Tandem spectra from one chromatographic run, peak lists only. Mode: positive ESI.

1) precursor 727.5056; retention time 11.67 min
<peak_mz>208.140 250.145 251.091 252.098 269.104 270.108 293.175 294.133 295.142 378.279 381.231 382.227 554.372 666.529 667.545 685.432 725.539 727.516</peak_mz>
<height>12 37 71 26 100 33 44 12 16 12 13 21 15 37 11 27 15 85</height>

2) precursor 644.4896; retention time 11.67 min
<peak_mz>149.060 167.071 185.085 193.049 195.067 211.059 213.077 347.179 391.276 423.200 441.290 455.339 535.327 536.332 537.344 627.472 641.508 644.496</peak_mz>
<height>14 20 18 22 16 15 69 16 29 42 27 13 100 14 18 17 13 57</height>

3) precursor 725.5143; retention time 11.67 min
<peak_mz>207.151 208.133 215.066 223.098 250.144 251.096 262.141 269.103 270.112 293.176 308.151 326.158 381.230 382.223 441.247 553.382 666.528 667.535</peak_mz>
<height>11 13 13 11 26 67 11 100 15 20 24 14 33 17 16 16 12 14</height>

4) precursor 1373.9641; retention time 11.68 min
<peak_mz>269.103 647.448 648.448 649.466 650.470 651.495 742.524 743.527 744.538 745.541 746.549 747.505 748.388 748.509 749.514 749.642 750.519</peak_mz>
<height>2 5 5 4 3 2 4 4 13 5 4 100 2 47 11 2 3</height>

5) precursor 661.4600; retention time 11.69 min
<peak_mz>122.093 181.093 207.065 223.090 249.150 269.107 440.166 477.322 489.324 490.323 507.331 549.337 550.342 602.463 603.444 658.487 659.511 661.463</peak_mz>
<height>6 7 9 6 6 13 6 9 7 18 7 7 11 8 6 12 11 100</height>

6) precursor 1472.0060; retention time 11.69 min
<peak_mz>744.536 745.545 746.541 747.501 748.508 749.508 750.514</peak_mz>
<height>30 12 4 100 50 16 6</height>

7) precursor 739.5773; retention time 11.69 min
<peak_mz>205.086 215.068 216.137 233.082 244.136 251.093 262.145 269.102 270.107 290.138 308.150 381.223 493.351 550.405 570.383 572.391 632.413 684.522</peak_mz>
<height>22 16 15 22 17 38 23 100 28 31 50 40 24 16 17 38 23 51</height>

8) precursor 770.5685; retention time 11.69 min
<peak_mz>189.090 217.085 233.077 279.084 307.080 325.094 381.155 473.070 493.280 532.059 551.284 645.382 663.405 766.470 767.559 767.601 769.051 770.578</peak_mz>
<height>28 25 27 21 41 47 30 24 29 23 42 29 100 25 36 25 33 94</height>

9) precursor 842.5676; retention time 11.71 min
<peak_mz>282.146 300.159 301.160 318.169 328.153 346.164 347.165 364.177 587.354 610.398 611.409 670.423 671.423 730.443 731.441 782.547 783.553 842.572</peak_mz>
<height>7 8 4 7 4 26 5 7 3 3 3 6 3 4 5 17 7 100</height>

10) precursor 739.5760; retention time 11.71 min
<peak_mz>234.148 244.130 251.094 262.144 269.103 290.139 306.132 308.146 381.226 550.407 553.377 570.371 572.388 630.395 632.409 682.502 684.510 739.580</peak_mz>
<height>28 24 34 43 61 29 34 100 45 27 23 28 51 41 60 26 66 43</height>

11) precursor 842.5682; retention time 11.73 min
<peak_mz>272.169 282.154 300.167 318.178 319.179 328.161 346.172 347.175 364.184 365.185 610.417 670.443 671.443 722.548 730.462 731.469 782.571 783.574</peak_mz>
<height>14 18 37 47 14 24 100 34 41 12 9 34 16 18 17 14 51 33</height>

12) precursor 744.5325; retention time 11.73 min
<peak_mz>205.090 233.087 244.138 251.097 262.149 269.105 308.155 460.276 572.404 573.410 575.366 630.411 632.423 684.528 685.529 687.493 709.393 742.536</peak_mz>
<height>14 22 11 100 14 32 27 10 37 11 10 12 30 41 19 15 53 44</height>

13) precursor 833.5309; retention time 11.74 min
<peak_mz>213.093 231.106 249.117 259.104 277.112 278.117 295.126 296.127 334.170 346.170 364.185 476.312 648.459 659.437 773.531 829.597 830.590 831.599</peak_mz>
<height>16 33 46 57 100 15 88 20 24 33 34 16 18 17 20 37 80 91</height>

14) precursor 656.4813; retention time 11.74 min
<peak_mz>151.081 179.076 197.084 207.067 208.137 225.082 288.235 307.083 397.223 437.235 440.339 467.347 477.329 544.363 545.380 546.383 549.350 601.464</peak_mz>
<height>14 39 19 19 16 100 15 15 16 18 16 27 17 22 17 20 55 15</height>

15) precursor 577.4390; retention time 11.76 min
<peak_mz>205.170 233.164 237.156 238.155 253.154 295.203 296.207 463.336 535.258 535.416 536.271 537.264 575.448 575.558</peak_mz>
<height>20 12 10 10 18 100 20 9 14 20 17 19 48 9</height>

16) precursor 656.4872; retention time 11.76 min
<peak_mz>151.083 179.079 197.093 207.074 225.088 226.089 355.227 377.212 432.257 437.236 467.355 468.358 489.346 544.387 545.392 546.403 549.367 601.482</peak_mz>
<height>22 34 44 26 100 28 15 27 22 47 55 13 14 38 16 31 89 16</height>

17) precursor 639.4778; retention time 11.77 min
<peak_mz>91.061 139.115 151.082 179.080 197.088 198.095 207.074 208.076 225.086 226.090 264.138 282.145 337.217 355.224 467.362 468.363 636.373 637.463</peak_mz>
<height>5 6 15 19 16 6 15 9 100 7 6 8 12 9 23 15 6 11</height>

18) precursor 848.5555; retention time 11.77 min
<peak_mz>225.058 249.122 259.101 305.116 308.160 328.177 346.186 348.187 355.089 661.491 672.480 730.542 784.620 785.629 786.591 844.620 845.623 846.626</peak_mz>
<height>9 8 11 12 10 10 10 17 18 11 9 9 9 10 8 100 57 19</height>

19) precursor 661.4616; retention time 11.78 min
<peak_mz>161.066 179.078 197.089 207.073 225.086 226.089 377.207 437.232 438.234 489.337 490.338 546.398 549.362 550.365 601.467 602.470 658.526 659.529</peak_mz>
<height>12 24 11 37 96 17 24 37 8 43 17 14 100 24 38 15 27 25</height>

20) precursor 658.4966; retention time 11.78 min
<peak_mz>161.066 179.078 189.062 197.089 207.073 225.085 377.208 432.253 437.232 467.356 489.339 544.382 546.393 549.361 550.365 601.466 602.471 656.509</peak_mz>
<height>10 22 7 10 23 100 20 8 20 10 32 10 10 53 14 28 7 37</height>

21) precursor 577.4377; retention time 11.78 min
<peak_mz>151.076 179.079 189.061 225.080 237.159 238.165 243.093 295.200 296.207 297.211 355.223 519.249 535.265 535.408 536.259 575.451 575.508 575.555</peak_mz>
<height>21 31 31 49 20 22 31 96 19 22 31 28 25 60 30 100 26 24</height>

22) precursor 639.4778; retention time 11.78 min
<peak_mz>133.069 151.081 152.087 161.067 179.077 189.060 197.090 198.091 207.072 208.076 225.085 226.090 243.097 264.131 282.149 355.227 467.354 468.360</peak_mz>
<height>9 20 10 21 45 10 19 17 31 9 100 24 22 23 10 42 24 11</height>

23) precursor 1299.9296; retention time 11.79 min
<peak_mz>656.511 657.515 658.524 659.528 661.491 662.494 663.496 664.501</peak_mz>
<height>3 2 6 4 100 42 12 3</height>

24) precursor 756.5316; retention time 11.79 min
<peak_mz>122.099 246.159 256.143 274.155 284.139 292.163 299.073 302.153 320.161 321.166 584.411 585.423 644.433 696.545 711.407 712.412 713.413 753.606</peak_mz>
<height>20 26 34 35 23 41 41 24 100 24 58 34 36 32 59 42 19 18</height>

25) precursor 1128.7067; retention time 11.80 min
<peak_mz>458.238 489.331 493.405 516.247 621.429 656.516 658.510 659.534 660.114 661.491 662.495 663.486 789.570 1068.739 1069.764 1070.707 1070.760 1126.792</peak_mz>
<height>10 9 10 9 10 8 12 15 10 100 46 8 9 13 8 8 9 14</height>

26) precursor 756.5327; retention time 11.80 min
<peak_mz>256.139 274.151 292.158 299.065 302.145 320.156 321.158 359.036 472.278 532.301 584.403 585.402 644.424 696.534 697.537 711.392 712.392 713.406</peak_mz>
<height>25 28 21 14 27 100 25 13 17 15 46 18 28 30 18 16 19 14</height>

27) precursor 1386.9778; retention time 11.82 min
<peak_mz>233.089 381.238 658.510 661.477 662.478 663.481 743.533 744.560 745.551 746.447 747.516 748.538 749.540 750.541 751.547 752.572 756.553 757.560</peak_mz>
<height>5 7 7 31 11 6 8 15 21 5 95 90 37 9 6 8 100 23</height>

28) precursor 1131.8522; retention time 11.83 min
<peak_mz>225.074 489.317 493.387 494.443 658.501 659.508 660.513 661.467 662.469 663.468 664.470 1128.714 1129.716</peak_mz>
<height>6 2 3 2 12 6 5 100 45 12 3 5 3</height>

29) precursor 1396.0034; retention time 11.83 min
<peak_mz>661.465 662.467 756.540 757.542 758.546 759.546 761.516 762.531</peak_mz>
<height>4 3 100 63 16 4 4 3</height>

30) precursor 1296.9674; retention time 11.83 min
<peak_mz>658.501 659.505 661.466 662.471 663.471 664.476</peak_mz>
<height>18 6 100 45 11 2</height>

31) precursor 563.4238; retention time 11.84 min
<peak_mz>180.113 282.307 339.173 451.304 560.377 561.399 563.430</peak_mz>
<height>4 4 4 15 9 22 100</height>

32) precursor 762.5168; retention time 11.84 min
<peak_mz>122.097 149.044 219.102 225.043 237.111 239.097 265.110 265.252 266.111 299.063 589.371 646.413 701.502 758.549 759.209 759.551 760.547 762.526</peak_mz>
<height>31 27 18 16 22 19 41 15 19 15 22 26 23 100 23 72 33 81</height>

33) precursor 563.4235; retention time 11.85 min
<peak_mz>339.173 451.303 493.397 521.802 561.401 563.430</peak_mz>
<height>5 9 10 8 18 100</height>

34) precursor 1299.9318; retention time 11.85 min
<peak_mz>225.075 658.506 659.505 660.508 661.467 662.471 663.477 664.481 756.544 757.548</peak_mz>
<height>3 28 13 4 100 46 15 2 3 2</height>

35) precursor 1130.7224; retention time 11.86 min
<peak_mz>458.220 476.232 487.258 549.336 656.469 658.501 659.505 660.526 661.463 662.473 663.487 1013.642 1070.713 1071.693 1072.713 1126.750 1128.720 1128.838</peak_mz>
<height>11 8 9 13 10 38 16 9 100 55 17 8 12 11 8 8 39 8</height>

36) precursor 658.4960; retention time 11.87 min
<peak_mz>179.072 197.083 207.067 225.079 226.082 293.173 377.196 434.255 437.221 467.338 489.324 490.325 546.382 547.385 549.345 550.346 601.445 656.492</peak_mz>
<height>9 5 31 100 9 5 16 13 13 4 27 6 30 7 36 7 21 7</height>

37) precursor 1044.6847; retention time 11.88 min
<peak_mz>375.143 414.192 432.219 433.210 434.217 506.276 661.477 756.544 982.654 983.674 984.676 988.645 989.659 1039.709 1040.718 1041.722 1042.686 1044.699</peak_mz>
<height>13 10 20 12 8 9 14 21 14 8 16 11 10 8 8 10 99 100</height>

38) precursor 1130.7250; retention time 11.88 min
<peak_mz>175.128 428.209 458.211 462.173 476.230 493.394 532.292 658.488 661.465 756.537 1018.629 1069.714 1070.716 1071.720 1073.691 1125.775 1126.760 1128.726</peak_mz>
<height>23 19 28 19 28 28 19 21 28 20 17 26 36 20 20 24 36 100</height>

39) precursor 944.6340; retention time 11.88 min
<peak_mz>319.137 337.132 377.130 378.130 395.134 417.176 451.207 605.388 646.518 661.467 662.492 756.566 884.635 885.645 887.590 941.654 942.655 944.646</peak_mz>
<height>19 50 43 23 21 18 21 19 21 37 24 23 18 20 25 75 48 100</height>

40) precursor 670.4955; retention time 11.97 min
<peak_mz>122.094 193.125 316.116 334.130 337.233 391.289 428.249 446.261 447.263 448.261 558.382 559.385 560.392</peak_mz>
<height>4 4 5 14 11 6 12 54 31 6 100 31 11</height>

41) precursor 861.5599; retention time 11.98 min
<peak_mz>217.107 261.112 263.093 293.101 305.107 311.115 333.098 351.111 367.173 389.173 402.206 584.460 689.435 801.549 802.561 803.558 858.615 859.619</peak_mz>
<height>69 45 44 50 84 56 36 82 39 65 47 39 46 100 54 67 67 81</height>

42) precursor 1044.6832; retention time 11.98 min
<peak_mz>236.181 237.171 350.173 358.213 432.212 433.209 450.207 454.183 486.279 872.563 924.641 932.615 982.640 983.679 984.675 985.684 1041.757 1042.697</peak_mz>
<height>33 37 30 54 53 65 44 25 25 42 25 31 36 40 85 66 52 100</height>

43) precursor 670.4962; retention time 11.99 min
<peak_mz>316.124 334.134 428.251 429.255 446.263 447.267 448.273 558.392 559.396 560.395</peak_mz>
<height>4 12 7 4 46 17 3 100 31 11</height>

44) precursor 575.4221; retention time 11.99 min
<peak_mz>333.182 351.183 352.188 463.313 464.322 464.368 465.328 572.496 573.445 573.537</peak_mz>
<height>20 35 21 100 58 31 18 30 25 30</height>

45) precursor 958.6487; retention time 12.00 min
<peak_mz>303.135 314.189 331.136 332.126 342.182 349.137 350.141 351.154 388.182 404.185 405.199 406.197 407.199 896.650 899.666 901.620 902.640 956.667</peak_mz>
<height>29 17 17 19 17 86 36 19 30 18 22 28 25 26 31 30 39 100</height>

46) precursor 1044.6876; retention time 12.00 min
<peak_mz>339.133 368.188 375.173 393.167 403.205 419.015 421.262 433.223 435.186 449.248 506.297 851.627 984.697 985.701 988.691 1040.742 1041.745 1042.698</peak_mz>
<height>21 25 25 43 24 23 23 32 22 21 37 23 42 29 27 36 32 100</height>

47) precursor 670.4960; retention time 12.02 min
<peak_mz>169.124 239.106 278.137 281.869 316.126 334.140 335.139 422.795 428.260 429.259 446.269 447.270 448.273 474.847 531.418 558.397 559.398 560.401</peak_mz>
<height>3 3 3 2 5 17 2 2 8 3 45 15 3 2 2 100 24 13</height>

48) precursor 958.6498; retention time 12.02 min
<peak_mz>285.123 303.135 321.147 331.134 342.178 349.143 350.145 360.193 388.189 404.187 406.201 423.218 897.657 898.666 899.659 901.634 902.635 956.675</peak_mz>
<height>26 35 35 28 24 100 23 21 45 24 40 23 27 30 21 21 21 84</height>

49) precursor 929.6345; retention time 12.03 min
<peak_mz>154.839 162.094 321.189 332.159 346.215 349.184 350.208 372.196 375.260 451.261 463.320 563.388 575.445 675.519 849.729 869.655 870.656 871.682</peak_mz>
<height>16 17 42 31 18 20 16 21 18 16 16 25 44 33 27 100 44 20</height>

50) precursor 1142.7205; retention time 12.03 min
<peak_mz>293.183 470.233 488.253 544.302 575.449 576.325 576.447 577.450 587.011 587.452 589.466 590.466 591.432 890.677 1082.753 1083.763 1084.787 1140.820</peak_mz>
<height>12 16 16 16 54 12 33 13 13 18 100 38 40 15 13 11 15 15</height>

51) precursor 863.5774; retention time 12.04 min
<peak_mz>269.086 273.092 287.092 293.111 305.106 311.121 333.103 351.113 361.172 575.439 576.444 577.300 749.467 801.552 802.563 803.576 804.565 861.589</peak_mz>
<height>15 15 16 33 16 25 22 35 17 50 20 15 17 28 15 18 16 100</height>

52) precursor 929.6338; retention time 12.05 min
<peak_mz>308.168 355.180 409.192 433.317 451.249 452.254 479.323 564.374 575.437 576.441 675.504 757.517 809.617 847.660 869.635 870.646 871.644 925.630</peak_mz>
<height>29 35 36 33 45 52 42 49 55 65 58 37 35 35 100 92 31 38</height>

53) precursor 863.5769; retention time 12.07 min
<peak_mz>245.083 265.105 291.086 293.098 305.098 306.106 309.100 311.114 351.110 575.424 689.429 691.432 801.551 802.554 803.565 860.607 861.569 863.586</peak_mz>
<height>8 12 12 15 13 9 8 20 23 10 8 10 19 8 16 10 89 100</height>

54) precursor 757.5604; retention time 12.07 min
<peak_mz>223.059 267.007 281.056 299.063 320.147 355.075 371.102 376.244 431.245 432.232 515.329 515.376 516.361 543.376 544.355 645.441 646.440 757.569</peak_mz>
<height>4 7 6 7 5 8 8 6 9 11 4 16 8 6 5 17 7 100</height>

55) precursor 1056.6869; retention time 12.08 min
<peak_mz>128.113 352.191 363.186 398.198 408.178 416.216 426.198 444.204 445.202 575.426 884.520 937.667 975.724 996.676 997.696 1053.731 1054.731 1056.696</peak_mz>
<height>8 8 6 7 6 9 8 14 12 8 7 10 6 14 15 13 11 100</height>

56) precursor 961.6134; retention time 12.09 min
<peak_mz>285.115 287.129 303.124 321.136 331.118 332.124 349.132 350.134 367.140 388.177 423.204 898.647 899.653 901.614 902.612 957.656 958.665 959.668</peak_mz>
<height>6 7 14 14 13 7 39 12 16 8 8 13 10 10 8 12 100 78</height>

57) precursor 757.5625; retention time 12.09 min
<peak_mz>175.118 223.066 299.064 306.211 319.129 356.071 371.099 431.255 432.246 433.238 515.385 516.385 533.325 543.376 645.444 646.445 691.528 757.573</peak_mz>
<height>4 5 4 4 5 4 5 6 7 4 18 9 6 3 22 12 3 100</height>

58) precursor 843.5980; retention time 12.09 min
<peak_mz>169.108 248.070 305.154 407.172 489.320 538.362 608.422 649.473 650.482 671.458 676.491 761.598 763.592 775.533 783.592 784.600 839.582 841.607</peak_mz>
<height>46 45 64 45 63 46 47 45 46 55 57 100 47 58 77 58 51 40</height>

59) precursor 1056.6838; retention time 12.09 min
<peak_mz>380.185 395.132 398.203 416.203 427.203 444.202 445.198 500.260 664.593 884.542 937.657 944.579 976.735 996.677 997.682 1053.728 1054.734 1056.699</peak_mz>
<height>6 7 6 9 6 13 7 5 5 8 5 5 5 9 16 8 10 100</height>

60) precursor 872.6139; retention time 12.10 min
<peak_mz>295.111 323.111 362.159 374.193 420.207 532.328 589.354 703.426 738.532 758.494 760.509 812.594 813.618 815.585 816.584 869.594 870.609 872.625</peak_mz>
<height>8 14 7 8 14 10 8 7 7 7 7 10 7 7 10 7 47 100</height>

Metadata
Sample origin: Tunicata
Acquired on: Bruker Maxis qTOF
Preparation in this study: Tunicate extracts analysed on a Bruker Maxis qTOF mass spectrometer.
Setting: South Africa marine collection
Material: tunicate extract
Method: Bruker Maxis qTOF
Project: South African Tunicate Collection
